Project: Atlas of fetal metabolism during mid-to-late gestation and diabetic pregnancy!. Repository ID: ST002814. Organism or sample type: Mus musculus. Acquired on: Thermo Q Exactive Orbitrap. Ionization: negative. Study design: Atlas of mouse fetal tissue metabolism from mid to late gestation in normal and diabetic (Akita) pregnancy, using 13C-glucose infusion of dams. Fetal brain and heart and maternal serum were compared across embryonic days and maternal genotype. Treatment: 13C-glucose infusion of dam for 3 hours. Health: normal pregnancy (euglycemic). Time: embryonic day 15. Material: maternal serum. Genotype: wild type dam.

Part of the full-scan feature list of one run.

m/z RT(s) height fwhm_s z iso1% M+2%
465.0867 339 5.2e4 15 - - -
116.0532 339 4.9e4 15 - - -
632.1482 339 4.8e4 37 - - -
353.0394 339 4.4e4 12 - - -
116.0382 339 4.4e4 21 - - -
117.0670 339 4.3e4 18 - - -
182.9509 339 4.1e4 18 - - -
413.0446 339 4.1e4 18 - - -
441.0813 339 3.2e4 27 - - -
349.0891 339 2.5e4 33 - - -
186.1122 339 2.4e4 60 - - -
359.0751 339 2.3e4 18 - - -
129.0135 339 2.3e4 21 - - -
152.9941 342 3.9e5 25 - - -
433.1208 342 2.6e5 18 1 19 -
420.1257 342 1.8e5 24 - - -
351.0696 342 1.2e5 18 - - -
379.0993 342 1.2e5 18 - - -
435.0871 342 1.2e5 21 - - -
380.9868 342 1.1e5 24 - - -
191.0092 342 1.0e5 27 - - -
261.0111 342 6.0e4 21 - - -
253.0343 342 5.7e4 21 - - -
388.0794 342 5.5e4 18 - - -
190.9868 342 5.4e4 21 - - -
451.0907 342 4.5e4 15 - - -
129.0029 342 4.2e4 18 - - -
184.9867 342 4.0e4 221 - - -
190.9929 342 3.7e4 18 - - -
185.0417 342 3.3e4 46 - - -
375.0211 342 3.3e4 12 - - -
379.9908 342 3.1e4 12 - - -
213.0003 342 2.3e4 18 - - -
318.9949 342 2.3e4 12 - - -
294.9920 345 6.3e5 28 1 7 -
373.0011 345 4.1e5 18 1 11 -
151.0244 345 2.3e5 28 - - -
485.2801 345 1.8e5 15 - - -
293.9958 345 1.7e5 25 - - -
233.0766 345 1.1e5 25 - - -
215.0546 345 8.4e4 34 - - -
425.1032 345 6.2e4 18 - - -
197.0109 345 6.0e4 28 - - -
371.9727 345 5.6e4 22 - - -
265.0430 345 5.4e4 18 - - -
143.0445 345 5.0e4 22 - - -
453.1359 345 4.4e4 15 - - -
450.9778 345 4.4e4 21 - - -
412.1077 345 3.9e4 25 - - -
287.1237 345 3.0e4 22 - - -
131.0697 345 2.9e4 53 - - -
137.0259 345 2.8e4 115 - - -
175.0710 345 2.7e4 25 - - -
377.0838 345 2.7e4 28 - - -
378.0612 345 2.7e4 15 - - -
158.1252 345 2.0e4 53 - - -
427.9631 345 1.5e4 19 - - -
168.0762 348 3.0e5 22 1 7 -
480.1380 348 2.5e5 28 1 17 -
239.5654 348 2.3e5 24 - - -
372.9690 348 2.2e5 22 1 15 -
165.0752 348 1.3e5 25 1 16 -
253.0916 348 7.3e4 25 - - -
254.0142 348 5.5e4 25 - - -
250.0353 348 5.5e4 22 - - -
276.9303 348 3.7e4 54 - - -
181.0349 348 3.6e4 25 - - -
187.0344 348 3.5e4 22 - - -
171.0397 348 3.4e4 58 - - -
240.0669 348 3.2e4 21 - - -
116.0610 348 3.0e4 21 - - -
192.0864 348 2.9e4 15 - - -
267.1076 348 2.3e4 19 - - -
296.0721 348 2.2e4 12 - - -
184.0598 351 7.2e4 81 - - -
184.9663 351 5.2e4 31 - - -
171.0760 351 4.3e4 59 - - -
114.0867 351 3.6e4 19 - - -
283.0769 351 2.7e4 31 - - -
132.0649 351 2.4e4 41 - - -
226.9950 351 2.0e4 13 - - -
187.1072 354 5.0e5 22 1 9 -
105.0177 354 3.6e5 25 1 6 -
217.1067 354 7.8e4 25 - - -
353.0714 354 6.3e4 22 - - -
114.0673 354 4.6e4 16 - - -
869.8091 354 4.5e4 53 - - -
293.0622 354 2.9e4 34 - - -
302.1344 354 2.4e4 19 - - -
249.0062 357 4.0e5 25 1 8 -
153.0263 357 1.3e5 31 - - -
342.1324 357 1.2e5 28 - - -
869.7083 357 4.8e4 40 - - -
182.9956 357 4.7e4 45 - - -
336.8969 357 4.4e4 37 - - -
178.0163 357 4.4e4 37 - - -
108.0277 357 3.8e4 25 - - -
281.0128 357 3.7e4 19 - - -
302.0535 357 3.2e4 25 - - -
320.0882 357 2.8e4 28 - - -
183.0589 357 2.7e4 25 - - -
232.0636 357 2.3e4 16 - - -
870.1094 357 2.3e4 51 - - -
870.2086 357 2.3e4 38 - - -
243.0168 357 2.0e4 25 - - -
129.0370 357 1.9e4 38 - - -
88.0477 357 1.8e4 19 - - -
361.0057 357 1.7e4 16 - - -
94.9758 357 1.7e4 44 - - -
285.0803 360 1.2e5 22 - - -
966.4549 360 1.1e5 37 - - -
966.3439 360 9.4e4 34 3 116 -
155.0002 360 7.1e4 22 - - -
402.0917 360 6.6e4 19 - - -
160.0057 360 6.1e4 43 - - -
182.8989 360 5.9e4 37 - - -
242.0397 360 5.3e4 31 - - -
114.0409 360 4.8e4 19 - - -
218.0291 360 4.8e4 31 - - -
594.2073 360 4.4e4 12 - - -
356.0822 360 3.9e4 19 - - -
218.0209 360 3.4e4 25 - - -
545.1872 360 3.3e4 19 - - -
180.0897 360 3.2e4 13 - - -
413.1345 360 3.2e4 31 - - -
329.1226 360 2.6e4 51 - - -
180.0739 360 2.4e4 12 - - -
243.0860 360 2.3e4 66 - - -
114.0503 360 2.0e4 16 - - -
139.0054 360 2.0e4 38 - - -
307.0843 360 1.8e4 19 - - -
113.0591 360 1.7e4 47 - - -
151.0595 364 3.7e5 22 1 12 7
391.1527 364 3.4e5 22 1 17 -
383.1207 364 3.3e5 19 1 22 -
202.0470 364 3.2e5 28 1 9 -
300.0380 364 2.6e5 47 1 9 -
312.1187 364 2.2e5 22 1 14 -
263.0986 364 2.0e5 22 - - -
334.1005 364 1.8e5 19 1 15 -
128.0085 364 9.3e4 28 - - -
182.9558 364 8.8e4 60 - - -
331.0896 364 8.7e4 22 - - -
399.0945 364 5.3e4 19 - - -
212.0218 364 5.0e4 22 - - -
405.1025 364 3.9e4 16 - - -
361.1389 364 3.5e4 12 - - -
182.9453 364 3.2e4 31 - - -
217.1177 364 3.1e4 19 - - -
967.1221 364 3.1e4 50 - - -
289.0611 364 3.0e4 60 - - -
537.1549 364 2.9e4 12 - - -
184.9528 364 2.8e4 60 - - -
173.0440 364 2.7e4 84 - - -
145.0602 364 2.7e4 28 - - -
182.9786 364 2.6e4 41 - - -
88.0298 364 2.6e4 16 - - -
138.0213 364 2.5e4 16 - - -
308.0769 364 2.3e4 19 - - -
329.1451 364 2.3e4 16 - - -
369.1760 364 2.2e4 22 - - -
223.0710 364 2.2e4 16 - - -
310.1283 364 2.2e4 32 - - -
352.1342 364 2.0e4 22 - - -
219.0499 364 2.0e4 48 - - -
255.0337 364 2.0e4 12 - - -
182.9760 364 2.0e4 51 - - -
350.0746 364 1.8e4 12 - - -
305.0100 367 1.2e5 28 - - -
354.0302 367 1.1e5 25 - - -
182.9549 367 9.4e4 140 - - -
114.0180 367 9.0e4 31 - - -
966.7888 367 8.7e4 38 - - -
324.0709 367 7.3e4 25 - - -
966.2323 367 6.3e4 28 3 172 -
304.0096 367 5.9e4 66 - - -
869.9090 367 5.3e4 44 - - -
215.0911 367 5.3e4 44 - - -
180.0006 367 4.8e4 19 - - -
270.0643 367 2.9e4 22 - - -
127.9973 367 2.8e4 32 - - -
333.0107 367 2.6e4 16 - - -
94.9543 367 2.6e4 81 - - -
211.0595 367 1.8e4 19 - - -
169.0857 367 1.8e4 44 - - -
165.9961 367 1.7e4 44 - - -
229.0468 370 2.5e5 25 - - -
277.0851 370 1.5e5 25 1 21 -
220.0812 370 1.4e5 25 - - -
252.1076 370 1.1e5 22 - - -
209.0652 370 9.4e4 28 - - -
216.0861 370 7.4e4 28 - - -
141.0652 370 6.7e4 22 - - -
362.0759 370 5.6e4 19 - - -
295.0828 370 5.4e4 22 - - -
522.2431 370 5.3e4 12 - - -
204.0285 370 5.2e4 38 - - -
520.2636 370 4.0e4 12 - - -
135.0226 370 3.8e4 15 - - -
180.0928 370 3.6e4 19 - - -
